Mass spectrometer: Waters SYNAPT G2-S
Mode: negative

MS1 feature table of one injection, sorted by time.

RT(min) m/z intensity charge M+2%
0.49 112.986 3.7e2 - -
0.54 262.929 1.3e3 - -
0.56 264.927 8.4e2 - -
0.59 394.891 2.8e3 - -
0.62 145.098 1.4e3 - -
0.64 226.965 3.0e3 - -
0.64 126.003 9.4e2 - -
0.64 225.098 5.3e2 - -
0.65 124.991 2.3e3 - -
0.65 154.017 8.4e2 - -
0.67 300.037 4.2e3 - -
0.67 503.156 3.8e3 - -
0.67 254.033 3.7e3 - -
0.67 711.212 3.6e3 - -
0.67 215.032 3.6e3 - -
0.67 205.034 2.1e3 - -
0.67 835.274 2.1e3 - -
0.67 182.012 2.0e3 - -
0.67 185.056 1.6e3 - -
0.67 143.035 1.4e3 - -
0.67 391.098 1.3e3 - -
0.67 113.024 1.2e3 - -
0.67 217.030 1.1e3 - -
0.67 308.097 9.3e2 - -
0.67 220.082 8.8e2 - -
0.67 262.056 7.8e2 - -
0.67 236.076 7.7e2 - -
0.67 164.056 7.2e2 - -
0.67 182.047 7.0e2 - -
0.67 116.035 6.5e2 - -
0.67 141.019 6.4e2 - -
0.67 357.101 5.6e2 - -
0.67 237.061 4.3e2 - -
0.69 144.030 3.0e3 - -
0.69 549.162 1.7e3 - -
0.69 163.024 1.6e3 - -
0.69 227.114 1.2e3 - -
0.69 628.168 1.2e3 - -
0.69 347.072 9.4e2 - -
0.69 132.030 8.1e2 - -
0.69 240.017 8.0e2 - -
0.69 267.070 7.8e2 - -
0.69 298.023 7.1e2 - -
0.69 673.223 6.1e2 - -
0.69 290.087 5.8e2 - -
0.69 171.006 5.6e2 - -
0.69 190.017 4.3e2 - -
0.71 155.009 3.8e3 - -
0.71 173.056 3.6e3 - -
0.71 273.027 3.0e3 - -
0.71 670.181 2.6e3 - -
0.71 747.259 1.4e3 - -
0.71 225.050 9.5e2 - -
0.71 187.109 6.5e2 - -
0.71 242.077 6.3e2 - -
0.71 260.087 4.8e2 - -
0.71 114.019 4.4e2 - -
0.72 369.101 4.4e3 - -
0.72 159.029 3.9e3 - -
0.72 241.978 2.5e3 - -
0.72 258.025 2.2e3 - -
0.72 158.046 2.1e3 - -
0.72 106.980 1.9e3 - -
0.72 146.045 1.7e3 - -
0.72 317.072 1.6e3 - -
0.72 322.043 1.6e3 - -
0.72 337.075 1.5e3 - -
0.72 212.023 1.5e3 - -
0.72 163.061 1.3e3 - -
0.72 293.049 9.4e2 - -
0.72 194.997 8.7e2 - -
0.72 114.055 5.6e2 - -
0.72 284.043 3.6e2 - -
0.74 188.056 3.8e3 - -
0.74 252.054 1.5e3 - -
0.74 246.004 1.4e3 - -
0.74 208.028 1.3e3 - -
0.74 115.040 1.2e3 - -
0.74 359.153 1.0e3 - -
0.74 178.017 8.7e2 - -
0.74 128.035 8.5e2 - -
0.74 236.022 5.6e2 - -
0.74 195.030 4.4e2 - -
0.74 353.065 3.4e2 - -
0.77 234.991 1.0e3 - -
0.77 268.048 9.1e2 - -
0.77 857.233 6.9e2 - -
0.77 199.941 4.5e2 - -
0.79 424.046 4.5e3 - -
0.79 235.039 2.7e3 - -
0.79 1181.333 2.4e3 1 21
0.79 152.986 1.2e3 - -
0.79 310.968 1.1e3 - -
0.79 423.000 1.1e3 - -
0.79 111.225 1.0e3 - -
0.79 613.015 1.0e3 - -
0.79 111.218 6.4e2 - -
0.79 191.403 5.6e2 - -
0.79 460.955 5.2e2 - -
0.79 434.954 5.2e2 - -
0.79 245.030 5.1e2 - -
0.79 443.983 4.8e2 - -
0.80 111.242 1.4e3 - -
0.80 650.978 1.3e3 - -
0.80 480.936 1.1e3 - -
0.80 191.371 1.1e3 - -
0.80 464.961 1.0e3 - -
0.80 473.910 1.0e3 - -
0.80 191.351 9.2e2 - -
0.80 111.211 7.2e2 - -
0.80 265.049 6.2e2 - -
0.80 331.945 5.8e2 - -
0.80 191.305 5.3e2 - -
0.80 283.962 5.2e2 - -
0.80 301.972 5.0e2 - -
0.80 111.266 4.5e2 - -
0.80 345.964 4.1e2 - -
0.80 496.908 3.9e2 - -
0.80 426.067 2.7e2 - -
0.82 458.954 2.5e3 - -
0.82 635.004 2.2e3 - -
0.82 191.454 1.3e3 - -
0.82 191.420 9.3e2 - -
0.82 407.030 9.1e2 - -
0.82 391.030 5.9e2 - -
0.82 619.032 5.6e2 - -
0.82 326.942 4.5e2 - -
0.82 111.255 4.2e2 - -
0.82 196.994 4.1e2 - -
0.82 652.980 3.8e2 - -
0.84 427.006 1.9e3 - -
0.84 565.053 1.1e3 - -
0.84 103.040 1.1e3 - -
0.84 314.097 9.6e2 - -
0.84 540.950 5.5e2 - -
0.84 246.060 3.2e2 - -
0.85 489.069 2.3e3 - -
0.85 505.042 1.9e3 - -
0.85 271.056 1.8e3 - -
0.85 215.114 1.7e3 - -
0.85 347.037 1.5e3 - -
0.85 346.070 1.5e3 - -
0.85 251.076 1.5e3 - -
0.85 348.085 9.7e2 - -
0.85 206.970 7.5e2 - -
0.85 110.024 4.1e2 - -
0.87 245.077 4.1e3 - -
0.87 187.072 2.2e3 - -
0.87 359.046 9.9e2 - -
0.87 195.050 8.1e2 - -
0.89 327.069 4.5e3 1 -
0.89 388.034 4.2e3 - -
0.89 210.043 4.1e3 1 -
0.89 389.106 3.9e3 - -
0.89 211.001 3.3e3 - -
0.89 174.040 3.1e3 - -
0.89 145.014 3.1e3 - -
0.89 362.048 2.8e3 - -
0.89 189.981 2.5e3 - -
0.89 127.040 2.4e3 - -
0.89 111.020 2.2e3 - -
0.89 313.113 1.9e3 - -
0.89 367.031 1.6e3 - -
0.89 236.022 1.3e3 - -
0.89 331.123 1.0e3 - -
0.89 216.050 9.7e2 - -
0.89 184.957 5.8e2 - -
0.89 289.049 5.4e2 - -
0.89 218.066 4.9e2 - -
0.89 186.040 3.9e2 - -
0.89 163.061 3.6e2 - -
0.89 339.030 3.4e2 - -
0.89 209.011 3.0e2 - -
0.91 124.040 4.1e3 - -
0.91 329.086 3.8e3 - -
0.91 160.061 3.0e3 - -
0.91 200.986 2.7e3 - -
0.91 218.012 2.2e3 - -
0.91 130.051 2.0e3 - -
0.91 268.048 1.8e3 - -
0.91 206.049 1.7e3 - -
0.91 190.071 1.7e3 - -
0.91 173.056 1.6e3 - -
0.91 131.034 1.5e3 - -
0.91 290.087 1.4e3 - -
0.91 338.051 1.3e3 - -
0.91 206.012 1.1e3 - -
0.91 251.022 9.5e2 - -
0.91 317.049 9.3e2 - -
0.91 200.055 8.2e2 - -
0.91 149.009 7.9e2 - -
0.91 156.030 6.9e2 - -
0.91 161.045 5.8e2 - -
0.91 451.108 4.5e2 - -
0.91 266.033 4.3e2 - -
0.91 390.034 3.4e2 - -
0.91 446.028 2.5e2 - -
0.92 244.975 2.2e3 - -
0.92 165.019 1.7e3 - -
0.92 551.156 1.6e3 - -
